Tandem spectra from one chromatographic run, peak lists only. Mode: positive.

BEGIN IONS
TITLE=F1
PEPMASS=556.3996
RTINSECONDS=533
85.1002 11
98.9816 9
117.0903 27
124.0873 17
133.0882 11
135.0968 8
137.1026 9
157.1023 8
175.1329 30
186.1292 22
187.0760 8
187.1259 11
201.1370 10
202.1424 8
215.1411 17
227.1984 15
232.9941 8
233.1676 9
291.2135 7
339.3310 9
347.3367 7
389.2463 9
418.1019 7
435.3832 12
538.5220 9
553.3526 14
553.4092 100
554.4069 50
END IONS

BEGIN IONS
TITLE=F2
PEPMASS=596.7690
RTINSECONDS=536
86.0581 17
87.0421 52
95.0870 10
115.0778 17
117.0901 100
118.0562 14
126.1159 12
131.0977 15
137.1110 13
151.1104 11
160.1225 11
175.1309 53
177.1451 11
186.7913 16
202.1300 11
203.1277 16
227.1977 25
233.1723 15
279.2150 11
309.3179 16
310.3100 56
311.3229 11
327.3297 13
434.3206 10
476.4387 11
593.5661 14
594.4612 24
594.6058 33
END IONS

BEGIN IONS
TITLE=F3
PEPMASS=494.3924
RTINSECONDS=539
98.9837 100
228.1985 3
240.1480 4
247.2521 4
255.2308 6
267.1700 11
268.1755 5
269.2993 2
283.1703 3
435.3628 15
436.3591 6
437.2858 3
448.4740 3
457.3422 3
477.1566 4
END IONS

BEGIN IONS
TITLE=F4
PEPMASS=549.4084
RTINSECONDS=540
89.0607 7
99.0798 12
101.0965 13
108.0831 39
109.0642 9
109.1029 19
117.0902 86
135.0963 10
135.1154 9
137.1109 14
146.1121 33
147.1215 7
162.1357 8
175.1296 100
176.1353 12
191.0097 8
203.1272 8
204.1522 12
233.1745 29
269.1793 9
308.2762 8
310.2315 13
311.2878 12
331.9400 11
391.3779 7
489.4037 10
547.4175 8
549.4054 9
END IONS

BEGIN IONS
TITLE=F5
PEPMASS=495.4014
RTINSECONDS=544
87.0426 7
98.9826 100
140.9574 3
171.1348 3
175.1362 6
205.1052 6
255.2317 3
267.1697 17
284.1754 4
341.2784 3
343.3014 5
435.1600 4
435.2556 3
435.3626 12
455.1008 3
457.3430 5
493.2209 5
493.5457 6
495.3951 7
END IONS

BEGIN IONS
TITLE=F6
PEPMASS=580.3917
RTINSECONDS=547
99.0799 9
117.0491 9
117.0908 22
118.0915 8
119.0932 8
133.0854 14
146.1203 11
175.1321 12
227.2005 32
228.2080 13
233.1754 12
244.1595 7
247.8251 10
255.2371 20
256.2299 15
265.1605 10
282.2782 13
287.2786 10
311.2870 10
327.3039 9
341.3188 10
358.2607 8
389.2628 7
545.3842 13
563.5800 10
565.5721 8
577.9300 9
580.3879 100
END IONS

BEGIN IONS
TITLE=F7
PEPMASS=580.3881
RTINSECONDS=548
99.0787 10
117.0812 11
123.1140 10
146.1132 7
157.0804 9
173.1178 8
175.1279 9
186.1277 18
207.2157 7
209.1145 7
227.2014 21
233.1740 16
235.1199 8
255.2299 59
280.2628 26
282.2805 12
310.1677 11
324.2865 12
345.2336 8
360.2503 9
393.7762 8
401.4151 10
546.3608 11
559.3713 8
559.4862 8
578.3790 9
578.4200 16
580.3896 100
END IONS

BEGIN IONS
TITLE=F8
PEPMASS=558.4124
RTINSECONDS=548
87.0423 48
89.0452 19
124.0833 48
125.0899 58
133.0837 41
177.1017 23
177.1622 35
185.1517 23
223.1602 22
227.2023 100
228.2063 23
243.1462 35
261.1678 29
268.1747 22
285.1472 22
292.2649 21
359.2896 24
360.9015 26
394.3663 20
406.0942 22
437.3571 22
447.2729 32
458.2717 20
481.0374 25
503.3266 27
515.3103 39
537.4973 21
556.3739 77
END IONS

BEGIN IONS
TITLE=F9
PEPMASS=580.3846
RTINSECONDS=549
86.0668 7
87.0399 7
117.0918 16
131.0923 10
133.0789 7
174.1537 7
186.1249 8
215.1303 7
227.2002 11
228.2146 8
244.1680 6
255.2266 16
280.2640 9
281.1645 6
281.2978 6
282.2855 9
296.2701 12
302.2081 14
313.2873 6
326.2612 7
331.2071 7
342.3212 9
389.2779 7
436.2326 7
563.3502 7
577.3906 6
578.3936 11
580.3893 100
END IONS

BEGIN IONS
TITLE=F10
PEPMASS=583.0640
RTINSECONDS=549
100.1114 9
101.0742 10
117.0908 19
168.0009 11
171.1267 10
173.1306 8
175.1363 25
176.1335 11
186.1206 15
199.1006 12
215.1471 17
233.1727 11
244.1052 8
244.1846 13
282.2690 13
282.3071 10
297.2927 11
323.3098 10
325.9000 11
326.2896 15
331.0702 9
381.3599 9
389.2431 12
580.3812 82
580.8893 100
581.1423 9
581.3933 38
581.5594 9
END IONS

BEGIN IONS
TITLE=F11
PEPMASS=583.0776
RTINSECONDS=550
81.0304 7
117.0932 26
126.9276 12
134.0907 8
149.0890 9
157.0978 8
175.1374 14
199.9121 7
215.1435 18
227.2009 8
233.1716 13
236.2254 11
249.1378 6
282.2820 9
283.2596 8
313.2770 7
324.3292 7
458.3397 7
491.1925 7
524.3422 8
554.4092 9
564.5654 17
579.8247 10
580.2523 10
580.3849 100
580.8857 93
581.0740 8
581.4002 24
END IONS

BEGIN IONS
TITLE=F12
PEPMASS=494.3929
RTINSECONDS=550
86.1005 6
87.0294 7
89.0618 4
98.9823 100
113.1297 4
116.9925 4
133.0854 6
155.0078 5
169.1959 4
176.0323 3
177.0578 3
255.2241 7
256.2387 3
267.1740 15
268.1727 8
358.2950 4
359.1053 4
410.0879 4
435.3096 4
435.3525 26
436.3719 13
453.3382 3
457.3479 4
465.3742 6
491.3156 8
492.0609 4
492.5437 3
492.7159 5
END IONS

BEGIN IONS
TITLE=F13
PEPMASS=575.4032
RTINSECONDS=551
81.0303 26
99.0783 16
108.0866 15
115.0724 9
117.0907 100
157.1021 14
175.1294 27
186.1219 39
193.1461 8
195.8082 9
204.1504 18
215.1427 32
233.1477 7
233.1749 57
244.1643 35
255.2315 8
262.1902 9
274.1926 10
279.2027 9
280.2740 8
291.2130 19
313.1974 8
349.2551 12
387.2408 8
389.2466 10
526.3973 8
572.4661 9
573.3586 17
END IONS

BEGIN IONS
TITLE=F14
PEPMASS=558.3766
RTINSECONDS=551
88.0423 11
98.9811 15
99.0289 11
108.0830 15
117.0895 11
124.0855 95
125.0864 17
179.1160 13
183.1720 11
205.1344 17
238.2504 15
255.2330 25
256.2379 21
265.2647 15
271.2375 16
313.2637 11
315.1913 11
333.1892 21
361.3925 12
425.2760 12
499.5251 11
515.3108 22
537.5211 16
542.4944 11
555.2987 12
555.3741 13
555.4182 19
558.3759 100
END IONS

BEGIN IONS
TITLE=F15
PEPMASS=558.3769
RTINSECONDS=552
108.0849 9
124.0859 82
133.0844 9
139.1394 8
171.1418 12
175.1311 12
185.1485 8
197.1897 9
203.1300 15
227.2008 25
255.2507 9
261.1846 10
300.2725 11
313.2054 11
357.2466 8
367.3564 14
372.0681 9
378.2567 11
393.9761 10
439.2388 9
447.2600 9
457.2785 8
504.3838 10
543.4808 10
555.4321 16
555.4605 12
556.3647 15
558.3741 100
END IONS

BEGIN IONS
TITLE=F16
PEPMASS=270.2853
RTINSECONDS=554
78.0666 22
109.0993 17
153.0550 14
203.1095 14
253.2056 14
270.2824 100
END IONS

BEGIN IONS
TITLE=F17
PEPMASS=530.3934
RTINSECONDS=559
122.0709 7
133.0664 7
133.0829 6
136.0870 11
137.0971 6
147.0759 6
149.0951 9
164.0807 25
165.0893 45
166.0976 11
172.0883 6
190.9104 8
196.9175 6
205.1211 13
206.1241 4
227.2071 5
249.0702 6
281.0852 6
292.2382 9
359.0366 4
365.3898 5
367.3578 5
430.3802 100
431.3864 49
433.3787 5
434.4091 4
487.2728 7
510.4079 8
END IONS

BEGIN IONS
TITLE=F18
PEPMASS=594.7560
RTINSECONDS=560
81.0297 17
87.0445 31
101.0970 8
117.0892 100
119.0945 6
146.1134 10
152.1508 6
157.1300 11
175.1331 39
176.1366 6
176.7969 8
186.1233 26
215.1479 27
227.1936 11
233.1781 25
245.1643 9
261.1634 6
273.1521 10
273.1859 10
291.7089 6
309.3256 7
310.3080 25
311.2966 9
327.3330 11
338.3522 6
367.2682 8
397.7442 6
592.4045 6
END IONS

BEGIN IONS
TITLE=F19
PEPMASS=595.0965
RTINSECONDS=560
87.0465 9
101.0937 9
117.0902 100
157.1015 15
159.1402 8
166.1353 8
175.1321 77
186.1225 36
195.1501 15
215.1463 18
221.1505 9
225.0438 9
233.1700 14
244.1685 25
283.2602 10
302.2112 15
302.7020 9
309.3310 14
310.3106 50
311.3144 9
313.1962 9
329.2040 9
331.7274 9
348.2664 9
371.2319 10
389.2479 12
389.7706 11
593.5953 21
END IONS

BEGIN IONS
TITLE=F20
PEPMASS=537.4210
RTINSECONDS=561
98.9859 12
105.0375 8
117.0901 8
119.0844 6
141.1655 8
175.1314 9
193.1546 6
198.9083 28
226.0419 7
255.2286 7
281.2980 9
282.2773 100
283.2808 18
298.0891 9
299.3071 13
310.2462 12
310.3020 13
321.0497 8
363.1679 9
366.1688 10
371.1613 9
372.2501 9
462.8710 10
475.2985 9
489.2383 9
509.3984 7
518.4702 9
537.4213 23
END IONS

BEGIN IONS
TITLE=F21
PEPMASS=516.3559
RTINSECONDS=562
102.0615 11
171.1368 12
196.9541 17
227.2007 100
369.2208 23
399.2358 11
403.2321 10
457.3507 11
467.3492 14
467.3987 18
469.3096 15
473.4787 11
513.5073 9
516.3566 44
END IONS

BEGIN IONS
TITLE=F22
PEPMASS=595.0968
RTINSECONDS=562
81.0319 30
87.0444 23
117.0885 89
118.0906 12
120.0855 11
175.1356 100
181.0871 11
186.1208 27
195.1479 13
195.8032 10
201.8129 10
215.1545 19
224.1088 13
227.1977 24
233.1763 36
273.1909 11
299.7481 10
309.3252 28
310.3072 41
311.2953 16
322.1425 11
329.2414 10
331.2011 9
371.3377 9
407.3034 11
531.7624 10
563.3315 12
593.4698 12
END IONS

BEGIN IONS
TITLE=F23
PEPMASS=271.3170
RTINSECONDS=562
85.1006 32
191.8044 42
230.2573 36
271.3145 100
END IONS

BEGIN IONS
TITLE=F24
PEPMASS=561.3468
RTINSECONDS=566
98.9839 6
117.0916 5
124.0845 27
137.1324 5
177.1110 5
207.1340 5
217.0218 5
255.2089 4
259.0193 4
267.1664 4
270.3105 8
279.2315 6
281.2929 11
282.2182 5
282.2801 74
289.2105 4
299.3016 9
309.3238 12
310.2664 5
310.3095 100
327.3331 19
328.1122 5
339.2902 6
343.2712 5
359.7924 6
547.5467 6
553.9991 6
559.3850 68
END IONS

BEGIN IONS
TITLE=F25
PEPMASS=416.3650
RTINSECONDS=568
85.0908 8
121.1011 4
122.0770 6
123.0783 6
135.0790 13
137.0590 6
145.0986 5
149.0895 5
150.0641 19
151.0746 99
161.0925 6
164.0850 6
175.1093 5
175.1512 12
176.0780 5
177.0902 24
178.0908 6
181.0910 7
187.1143 5
189.0866 6
191.1048 40
201.1652 6
205.1220 8
219.1404 7
245.1088 5
311.2981 7
414.2988 14
416.3637 100
END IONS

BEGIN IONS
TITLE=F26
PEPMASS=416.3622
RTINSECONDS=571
97.0998 7
107.0842 3
117.0917 5
119.0829 8
122.0733 4
131.0840 4
135.0799 5
149.0979 4
150.0662 11
151.0747 100
152.0786 10
153.0911 4
162.0598 6
165.0853 5
176.0765 4
177.0922 4
191.1027 10
200.1283 6
201.1631 5
205.1074 7
206.1285 5
216.1617 5
229.1144 3
355.0003 4
397.3512 7
414.2268 3
414.3694 5
416.3626 97
END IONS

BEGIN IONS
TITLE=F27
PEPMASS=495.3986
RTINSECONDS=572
87.0430 3
87.0780 3
89.0563 4
98.9831 100
109.0428 2
115.0757 2
116.9948 8
121.0143 2
123.1117 2
137.0079 2
171.1384 3
239.2197 2
255.2377 2
267.1769 17
267.8093 2
268.1684 4
435.3614 16
436.3613 6
437.3683 2
440.3203 2
451.0898 3
451.3535 2
457.3327 4
467.8202 2
492.5089 2
492.5469 4
493.2239 7
493.5688 2
END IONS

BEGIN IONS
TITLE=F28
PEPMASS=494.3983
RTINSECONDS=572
97.0995 4
98.9826 100
117.0907 5
124.0853 3
153.0890 3
157.1222 3
171.0123 3
185.1888 3
198.1622 6
211.1048 3
227.1981 5
238.1089 2
267.1701 31
280.0961 2
435.3595 13
437.3655 3
452.3755 3
466.3727 3
491.2679 2
END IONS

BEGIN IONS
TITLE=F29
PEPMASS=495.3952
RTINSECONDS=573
87.0451 3
89.0517 3
98.9821 100
116.9930 9
141.1629 3
187.0368 4
190.9017 3
267.1744 15
268.1581 3
268.1830 3
309.1246 4
311.2670 3
361.3728 3
390.3282 3
419.3512 3
435.3604 32
435.7560 2
436.3368 3
437.2384 4
437.3559 3
452.2931 2
453.3457 3
476.1432 4
478.4962 5
493.2283 7
493.3606 4
493.5280 2
END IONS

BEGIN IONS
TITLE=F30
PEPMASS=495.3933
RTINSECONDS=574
89.0591 3
97.1012 3
98.9839 100
115.0508 3
122.0925 3
145.0898 3
149.0941 3
161.1189 2
169.1928 3
177.1122 4
187.1035 2
205.1188 5
220.1377 3
238.2497 2
254.2858 2
267.1390 2
267.1638 10
285.1855 2
310.3084 2
375.3124 3
419.2245 2
435.3577 20
436.3595 4
437.2364 2
453.3774 2
457.3382 8
464.5197 3
493.3186 2
END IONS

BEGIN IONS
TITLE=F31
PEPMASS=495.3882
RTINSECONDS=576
87.0425 6
98.9833 100
100.9728 2
116.9923 2
123.1133 2
165.0389 2
169.1891 5
171.0078 2
187.1462 2
267.1709 17
271.2640 2
303.2460 3
325.2393 3
435.3614 21
436.3656 7
437.3572 3
439.2283 2
457.3384 6
475.4492 2
479.4383 2
492.3800 3
492.5098 2
493.2204 3
493.5352 2
END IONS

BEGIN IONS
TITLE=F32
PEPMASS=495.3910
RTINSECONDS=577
85.0999 4
87.0442 3
98.9835 100
116.9935 7
140.0069 2
169.1918 2
195.1212 2
208.0706 2
209.1983 2
231.1355 2
267.1725 27
268.1713 3
269.1691 2
285.1762 4
377.1695 2
407.3008 2
435.3101 3
435.3595 25
436.3568 11
457.3438 7
458.3411 2
461.5111 1
465.1981 2
492.5201 2
493.2363 5
493.7538 1
END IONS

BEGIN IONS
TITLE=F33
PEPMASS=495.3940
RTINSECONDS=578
87.0438 4
88.8808 4
89.0554 4
98.9836 100
116.9914 11
127.1484 3
133.0888 4
159.0612 3
159.1384 4
203.1240 3
222.1514 4
233.2178 3
239.1481 3
247.0751 4
267.1690 19
268.1692 3
283.2569 3
336.3238 4
338.3875 3
435.1585 3
435.3591 27
437.3794 3
457.2416 3
457.3479 12
465.3831 3
480.5114 3
493.2206 9
493.3653 4
END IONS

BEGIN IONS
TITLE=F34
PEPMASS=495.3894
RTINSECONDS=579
80.9662 3
81.0666 2
87.0436 7
97.0977 3
98.9833 100
111.1168 3
116.9900 9
157.1216 2
175.1006 5
236.8243 2
239.0467 2
267.0955 3
267.1718 23
270.3132 3
279.1839 3
309.2254 2
326.8117 2
374.1877 3
389.2475 2
423.7411 4
435.3577 16
436.3604 6
456.9126 2
457.3451 7
457.8429 2
493.0587 2
493.2206 5
493.5620 6
END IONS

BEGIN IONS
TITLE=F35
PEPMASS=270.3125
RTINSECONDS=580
85.1009 5
86.0988 3
97.1002 5
99.1065 4
148.0851 5
164.1025 5
229.2858 4
251.1282 3
270.3153 100
END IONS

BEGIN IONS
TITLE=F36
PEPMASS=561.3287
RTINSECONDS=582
98.9802 6
121.1033 11
124.0851 100
125.0883 9
133.0832 5
135.1243 9
139.0679 6
175.1290 6
228.2063 7
262.2178 9
262.2593 9
282.2792 55
285.1958 8
291.2139 7
310.3083 21
323.2609 6
327.3449 17
435.3529 7
477.4368 11
487.3163 8
518.3757 6
529.1686 9
544.2177 7
545.4966 6
558.5036 17
559.3804 94
559.5142 9
561.3238 84
END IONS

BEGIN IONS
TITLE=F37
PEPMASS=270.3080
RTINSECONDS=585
85.0970 59
159.1131 100
195.1344 70
253.2484 74
END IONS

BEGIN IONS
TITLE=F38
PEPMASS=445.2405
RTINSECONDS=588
183.0318 6
209.1850 4
225.0374 5
263.1427 5
285.1021 4
309.1821 5
342.1948 7
397.2350 4
399.2418 17
427.3463 7
429.0739 8
443.3283 33
443.3690 6
445.2414 100
END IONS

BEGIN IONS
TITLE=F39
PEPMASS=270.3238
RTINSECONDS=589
155.0125 56
168.0622 68
171.1282 100
203.1596 62
266.8673 85
268.1946 47
END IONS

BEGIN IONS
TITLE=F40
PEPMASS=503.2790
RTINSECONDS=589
83.0853 7
107.0835 6
178.1130 8
311.3010 4
399.2525 5
411.2816 4
415.2231 4
457.2755 10
458.2235 6
459.3557 6
485.3141 4
500.3751 6
501.3241 7
501.4254 4
501.4648 5
501.5775 4
503.2823 100
END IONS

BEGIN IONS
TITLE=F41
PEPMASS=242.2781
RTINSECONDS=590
85.0999 100
99.0560 48
END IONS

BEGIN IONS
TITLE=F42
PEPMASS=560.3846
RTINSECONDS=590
81.0293 8
98.9807 6
102.0747 9
115.0723 8
122.0157 8
124.0856 100
125.0798 10
126.0883 7
179.1401 7
183.0650 6
227.1966 9
282.2841 13
300.2793 6
321.1881 7
355.2464 6
399.2387 6
409.3878 6
412.2846 7
422.5204 6
466.3541 7
507.3403 8
515.2421 9
516.0258 10
516.3170 8
557.4124 9
557.5466 8
558.4545 8
560.3782 34
END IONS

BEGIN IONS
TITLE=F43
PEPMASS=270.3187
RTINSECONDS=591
95.0842 8
270.3157 100
END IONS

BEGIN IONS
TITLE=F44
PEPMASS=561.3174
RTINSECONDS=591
87.0417 8
102.0783 13
124.0859 82
159.0970 8
165.1217 13
171.0026 8
227.2014 7
273.7197 8
279.2244 5
281.2859 9
282.2813 33
310.3112 22
327.3380 11
345.9514 5
374.2496 6
444.3219 5
513.3414 7
513.6954 7
515.3459 7
523.0500 6
528.4463 5
558.3563 6
558.4135 6
559.3823 93
559.5119 7
559.7773 9
561.3194 100
END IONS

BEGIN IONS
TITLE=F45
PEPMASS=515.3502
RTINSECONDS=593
84.0446 6
85.1020 4
171.1438 5
185.9495 5
218.0679 5
254.8910 5
256.2639 7
257.2625 5
281.2975 4
299.8129 5
310.3024 4
412.2552 4
441.2651 5
475.3837 6
512.3773 4
512.4460 5
513.3922 5
513.8001 7
515.3574 100
END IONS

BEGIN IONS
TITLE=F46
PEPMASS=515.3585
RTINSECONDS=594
98.9827 17
105.0712 10
161.1308 7
239.0933 5
254.0988 4
294.2719 8
336.7950 4
355.2541 5
369.2292 6
435.3601 7
467.3558 8
469.2957 6
489.7870 6
499.3391 5
512.4972 5
513.2780 6
513.4430 6
515.3573 100
END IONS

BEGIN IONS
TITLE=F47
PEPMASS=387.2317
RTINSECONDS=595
89.0602 40
91.0547 89
133.0881 51
136.0630 42
247.2385 33
272.1409 40
341.1890 100
385.2505 93
385.3463 54
END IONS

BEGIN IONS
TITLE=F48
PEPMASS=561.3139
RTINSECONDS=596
124.0846 85
125.0685 11
137.1295 5
164.0427 6
246.0731 7
282.2783 34
299.3099 7
462.2453 5
515.3011 16
520.4471 6
546.4999 7
546.5356 10
551.5117 8
559.2775 7
559.3726 100
559.4642 8
559.5093 16
END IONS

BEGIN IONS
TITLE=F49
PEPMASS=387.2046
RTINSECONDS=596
192.0435 28
252.9965 30
297.9827 31
339.3472 42
341.1991 33
385.2173 22
385.2569 100
END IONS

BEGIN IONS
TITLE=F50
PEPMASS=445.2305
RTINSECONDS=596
118.0857 18
183.0611 14
221.1361 18
224.0602 20
325.1922 19
361.2062 28
371.2322 14
386.0728 37
399.2535 16
400.2349 37
443.2578 21
443.3011 100
END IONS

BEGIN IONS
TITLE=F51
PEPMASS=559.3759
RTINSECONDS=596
87.0416 10
98.9848 11
99.0801 11
113.0533 12
124.0853 65
133.0995 7
137.1330 10
146.1107 16
149.0990 12
177.1470 14
183.0655 8
241.1088 8
296.2913 13
329.2010 10
341.1912 11
393.1771 11
397.1680 9
515.3281 26
516.3233 7
556.2579 9
557.3727 27
559.3814 100
END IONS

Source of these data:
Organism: Homo sapiens
Acquired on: maXis impact HD
Study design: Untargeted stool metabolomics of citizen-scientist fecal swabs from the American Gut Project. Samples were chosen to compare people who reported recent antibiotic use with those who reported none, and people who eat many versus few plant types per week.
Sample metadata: extract: 90% ethanol-water; material: stool (fecal swab); method: reverse-phase C18 LC-MS, maXis Impact HD qTOF
Data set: American Gut Phase 1 - Metabolomics
